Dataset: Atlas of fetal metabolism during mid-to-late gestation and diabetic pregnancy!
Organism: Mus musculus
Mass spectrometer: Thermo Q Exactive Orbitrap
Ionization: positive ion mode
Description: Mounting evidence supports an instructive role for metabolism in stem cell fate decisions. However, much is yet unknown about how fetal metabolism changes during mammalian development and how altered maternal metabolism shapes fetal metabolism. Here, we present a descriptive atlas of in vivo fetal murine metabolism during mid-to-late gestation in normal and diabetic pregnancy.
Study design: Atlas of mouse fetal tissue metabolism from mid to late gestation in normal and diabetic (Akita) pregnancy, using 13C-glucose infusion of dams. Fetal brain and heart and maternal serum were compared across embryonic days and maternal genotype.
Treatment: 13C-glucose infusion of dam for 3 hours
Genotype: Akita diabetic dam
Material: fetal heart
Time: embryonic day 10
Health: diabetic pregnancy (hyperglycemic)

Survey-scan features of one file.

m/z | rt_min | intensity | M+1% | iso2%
212.068 | 17.54 | 8.8e3 | - | -
139.075 | 17.54 | 5.1e3 | - | -
226.904 | 17.60 | 5.2e4 | - | -
266.896 | 17.60 | 3.7e4 | - | -
358.879 | 17.60 | 3.0e4 | - | -
308.885 | 17.60 | 2.8e4 | - | -
398.872 | 17.60 | 2.3e4 | - | -
378.878 | 17.60 | 2.2e4 | - | -
356.896 | 17.60 | 1.9e4 | - | -
374.856 | 17.60 | 1.7e4 | - | -
286.927 | 17.60 | 1.5e4 | - | -
414.848 | 17.60 | 1.5e4 | - | -
402.015 | 17.60 | 1.4e4 | - | -
270.893 | 17.60 | 1.4e4 | - | -
500.858 | 17.60 | 1.0e4 | - | -
182.023 | 17.66 | 2.5e4 | - | -
297.289 | 17.66 | 6.4e3 | - | -
89.108 | 17.77 | 1.5e5 | - | -
405.198 | 17.88 | 2.5e4 | - | -
107.070 | 17.88 | 1.5e4 | - | -
105.042 | 17.94 | 2.9e5 | - | -
79.647 | 17.94 | 4.9e4 | - | -
168.886 | 17.99 | 2.0e5 | - | -
158.165 | 17.99 | 1.7e5 | - | -
256.058 | 17.99 | 1.1e5 | - | -
235.080 | 17.99 | 5.7e4 | - | -
484.894 | 17.99 | 5.5e4 | - | -
168.937 | 18.04 | 2.7e5 | - | -
318.833 | 18.04 | 9.1e4 | - | -
297.052 | 18.04 | 7.1e4 | - | -
72.081 | 18.04 | 5.6e4 | - | -
168.960 | 18.09 | 1.1e5 | - | -
274.857 | 18.09 | 1.1e5 | - | -
73.760 | 18.09 | 9.0e4 | - | -
254.932 | 18.09 | 8.2e4 | - | -
74.981 | 18.09 | 8.0e4 | - | -
275.939 | 18.15 | 3.4e5 | - | -
739.813 | 18.15 | 2.6e5 | - | -
128.963 | 18.15 | 2.5e5 | - | -
128.945 | 18.15 | 2.1e5 | - | -
276.940 | 18.15 | 2.0e5 | - | -
234.907 | 18.15 | 1.2e5 | - | -
168.932 | 18.15 | 1.1e5 | - | -
273.951 | 18.15 | 1.0e5 | - | -
168.935 | 18.15 | 9.5e4 | - | -
296.783 | 18.15 | 9.5e4 | - | -
274.885 | 18.15 | 9.4e4 | - | -
212.901 | 18.15 | 8.0e4 | - | -
761.795 | 18.15 | 7.9e4 | - | -
78.426 | 18.15 | 7.6e4 | - | -
358.879 | 18.15 | 6.4e4 | - | -
77.643 | 18.15 | 6.3e4 | - | -
105.198 | 18.15 | 5.2e4 | - | -
168.938 | 18.20 | 3.9e5 | - | -
770.312 | 18.20 | 3.3e5 | - | -
644.338 | 18.20 | 3.2e5 | - | -
602.347 | 18.20 | 3.0e5 | - | -
234.879 | 18.20 | 2.9e5 | - | -
234.905 | 18.20 | 2.7e5 | - | -
186.956 | 18.20 | 2.2e5 | - | -
413.872 | 18.20 | 2.0e5 | - | -
917.765 | 18.20 | 1.9e5 | - | -
296.900 | 18.20 | 1.8e5 | - | -
296.862 | 18.20 | 1.8e5 | - | -
168.976 | 18.20 | 1.8e5 | - | -
729.792 | 18.20 | 1.7e5 | - | -
865.285 | 18.20 | 1.7e5 | 68 | -
274.861 | 18.20 | 1.6e5 | - | -
980.266 | 18.20 | 1.5e5 | - | -
826.737 | 18.20 | 1.4e5 | - | -
318.839 | 18.20 | 1.4e5 | - | -
603.818 | 18.20 | 1.3e5 | - | -
82.089 | 18.20 | 1.3e5 | - | -
764.736 | 18.20 | 1.2e5 | - | -
169.979 | 18.20 | 1.2e5 | - | -
168.957 | 18.20 | 1.2e5 | - | -
568.873 | 18.20 | 1.1e5 | - | -
698.763 | 18.20 | 1.0e5 | - | -
380.817 | 18.20 | 9.8e4 | - | -
107.641 | 18.20 | 9.6e4 | - | -
234.901 | 18.20 | 9.4e4 | - | -
129.070 | 18.20 | 8.5e4 | - | -
571.348 | 18.20 | 8.5e4 | - | -
295.933 | 18.20 | 8.3e4 | - | -
750.302 | 18.20 | 7.7e4 | 68 | -
358.843 | 18.20 | 7.2e4 | - | -
318.957 | 18.20 | 7.2e4 | - | -
526.749 | 18.20 | 7.2e4 | - | -
234.966 | 18.20 | 7.1e4 | - | -
234.867 | 18.20 | 6.8e4 | - | -
95.867 | 18.20 | 6.8e4 | - | -
128.980 | 18.20 | 6.5e4 | - | -
106.973 | 18.20 | 6.3e4 | - | -
340.813 | 18.20 | 5.7e4 | - | -
253.962 | 18.20 | 5.6e4 | - | -
70.754 | 18.20 | 5.4e4 | - | -
94.865 | 18.20 | 5.1e4 | - | -
79.724 | 18.20 | 5.0e4 | - | -
497.854 | 18.25 | 3.9e5 | - | -
622.357 | 18.25 | 3.9e5 | 86 | -
804.756 | 18.25 | 3.7e5 | - | -
948.762 | 18.25 | 3.4e5 | - | -
957.783 | 18.25 | 3.4e5 | - | -
748.329 | 18.25 | 3.0e5 | 70 | -
234.958 | 18.25 | 2.8e5 | - | -
634.819 | 18.25 | 2.8e5 | - | -
875.774 | 18.25 | 2.8e5 | - | -
128.961 | 18.25 | 2.8e5 | - | -
790.321 | 18.25 | 2.6e5 | 58 | -
466.855 | 18.25 | 2.5e5 | - | -
77.205 | 18.25 | 2.5e5 | - | -
969.276 | 18.25 | 2.4e5 | 144 | -
398.884 | 18.25 | 2.4e5 | - | -
697.320 | 18.25 | 2.1e5 | 65 | -
420.865 | 18.25 | 1.9e5 | - | -
98.309 | 18.25 | 1.8e5 | - | -
832.311 | 18.25 | 1.7e5 | 78 | -
128.944 | 18.25 | 1.7e5 | - | -
739.311 | 18.25 | 1.7e5 | - | -
105.988 | 18.25 | 1.6e5 | - | -
866.756 | 18.25 | 1.6e5 | - | -
74.981 | 18.25 | 1.5e5 | - | -
631.862 | 18.25 | 1.5e5 | - | -
613.338 | 18.25 | 1.5e5 | - | -
234.927 | 18.25 | 1.5e5 | - | -
128.931 | 18.25 | 1.5e5 | - | -
950.737 | 18.25 | 1.4e5 | - | -
435.854 | 18.25 | 1.4e5 | - | -
813.773 | 18.25 | 1.4e5 | - | -
354.894 | 18.25 | 1.4e5 | - | -
687.800 | 18.25 | 1.3e5 | - | -
916.295 | 18.25 | 1.2e5 | 76 | -
538.375 | 18.25 | 1.2e5 | - | -
771.782 | 18.25 | 1.2e5 | - | -
357.907 | 18.25 | 1.2e5 | - | -
78.426 | 18.25 | 1.1e5 | - | -
145.980 | 18.25 | 1.1e5 | - | -
441.916 | 18.25 | 1.1e5 | - | -
84.313 | 18.25 | 1.1e5 | - | -
561.827 | 18.25 | 1.0e5 | - | -
495.882 | 18.25 | 9.7e4 | - | -
529.356 | 18.25 | 9.6e4 | - | -
518.365 | 18.25 | 9.1e4 | - | -
939.746 | 18.25 | 9.0e4 | - | -
666.320 | 18.25 | 8.9e4 | - | -
715.843 | 18.25 | 8.6e4 | - | -
693.862 | 18.25 | 8.2e4 | - | -
83.091 | 18.25 | 8.1e4 | - | -
442.875 | 18.25 | 8.0e4 | - | -
71.537 | 18.25 | 8.0e4 | - | -
76.202 | 18.25 | 7.5e4 | - | -
84.963 | 18.25 | 7.4e4 | - | -
100.752 | 18.25 | 7.1e4 | - | -
824.763 | 18.25 | 6.6e4 | - | -
93.644 | 18.25 | 6.4e4 | - | -
74.229 | 18.25 | 6.3e4 | - | -
90.199 | 18.25 | 5.2e4 | - | -
749.801 | 18.30 | 3.6e5 | 15 | -
169.005 | 18.30 | 3.4e5 | - | -
591.356 | 18.30 | 3.2e5 | 70 | -
475.873 | 18.30 | 3.0e5 | - | -
927.285 | 18.30 | 3.0e5 | 65 | -
728.320 | 18.30 | 2.9e5 | 82 | -
885.294 | 18.30 | 2.9e5 | 166 | -
686.329 | 18.30 | 2.8e5 | 63 | -
168.889 | 18.30 | 2.8e5 | - | -
580.365 | 18.30 | 2.8e5 | 59 | -
455.863 | 18.30 | 2.7e5 | - | -
88.978 | 18.30 | 2.6e5 | - | -
812.303 | 18.30 | 2.5e5 | 67 | -
854.294 | 18.30 | 2.5e5 | 69 | -
718.800 | 18.30 | 2.3e5 | - | -
550.836 | 18.30 | 2.3e5 | - | -
525.898 | 18.30 | 2.1e5 | - | -
444.872 | 18.30 | 2.0e5 | - | -
560.357 | 18.30 | 1.8e5 | 50 | -
190.953 | 18.30 | 1.8e5 | - | -
959.756 | 18.30 | 1.6e5 | - | -
655.330 | 18.30 | 1.6e5 | - | -
656.802 | 18.30 | 1.5e5 | - | -
86.536 | 18.30 | 1.4e5 | - | -
802.781 | 18.30 | 1.4e5 | - | -
296.977 | 18.30 | 1.4e5 | - | -
823.294 | 18.30 | 1.2e5 | - | -
297.055 | 18.30 | 1.2e5 | - | -
318.966 | 18.30 | 1.1e5 | - | -
609.880 | 18.30 | 1.1e5 | - | -
958.285 | 18.30 | 1.1e5 | - | -
907.276 | 18.30 | 1.0e5 | - | -
740.814 | 18.30 | 9.7e4 | - | -
519.836 | 18.30 | 9.1e4 | - | -
645.809 | 18.30 | 8.7e4 | - | -
582.338 | 18.30 | 7.4e4 | - | -
318.749 | 18.30 | 7.4e4 | - | -
485.880 | 18.30 | 7.1e4 | - | -
85.534 | 18.30 | 7.0e4 | - | -
918.266 | 18.30 | 6.8e4 | - | -
80.868 | 18.30 | 6.7e4 | - | -
624.330 | 18.30 | 6.7e4 | - | -
487.365 | 18.30 | 6.6e4 | - | -
